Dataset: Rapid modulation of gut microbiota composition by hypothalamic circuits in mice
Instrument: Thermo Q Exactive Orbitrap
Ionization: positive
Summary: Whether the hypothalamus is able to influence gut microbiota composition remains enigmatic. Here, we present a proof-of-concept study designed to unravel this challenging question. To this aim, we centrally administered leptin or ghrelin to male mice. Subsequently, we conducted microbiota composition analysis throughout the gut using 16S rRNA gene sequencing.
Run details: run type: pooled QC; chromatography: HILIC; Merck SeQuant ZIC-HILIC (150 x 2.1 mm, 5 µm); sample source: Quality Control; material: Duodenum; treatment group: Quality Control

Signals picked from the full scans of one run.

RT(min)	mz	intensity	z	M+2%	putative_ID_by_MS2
29.40	84.0807	3.7e6	-	-
29.56	84.0807	2.6e6	-	-	C5H10N+
29.72	130.0862	2.1e6	-	-	C6H12NO2+
29.88	81.0448	1.7e7	1	-	C4H5N2+
29.88	90.0913	4.1e6	-	-	C4H12NO+
29.88	151.0614	2.6e6	-	-	C6H7N4O+
29.94	83.0604	6.1e7	-	-
30.04	81.0448	1.5e7	-	-	C4H5N2+
30.31	132.1019	3.6e6	-	-
30.31	90.0549	2.7e6	-	-
30.31	130.0862	2.5e6	-	-	C6H12NO2+
30.58	83.0604	6.1e7	-	-
30.91	144.9821	2.0e6	-	-
31.17	81.0448	1.6e7	1	-	C4H5N2+
31.17	130.0862	2.6e6	-	-	C6H12NO2+
31.17	151.0614	2.6e6	-	-	C6H7N4O+
31.55	90.0913	4.1e6	-	-	C4H12NO+
31.55	132.1019	3.7e6	-	-
31.88	81.0448	1.6e7	-	-	C4H5N2+
31.93	90.0550	2.5e6	-	-
32.04	83.0604	5.5e7	-	-
32.04	151.0614	2.8e6	-	-	C6H7N4O+
32.31	81.0448	1.6e7	1	-	C4H5N2+
32.31	132.1018	4.3e6	-	-
32.31	90.0549	3.2e6	-	-
32.31	100.0756	2.9e6	-	-	C5H10NO+
32.31	144.9821	2.8e6	-	-
32.31	130.0862	2.7e6	-	-	C6H12NO2+
32.42	118.0862	3.2e6	-	-	C5H12NO2+
32.42	84.0637	2.7e6	-	-
32.47	81.0448	1.7e7	1	-	C4H5N2+
32.47	151.0614	3.1e6	-	-	C6H7N4O+
32.74	90.0913	4.3e6	-	-
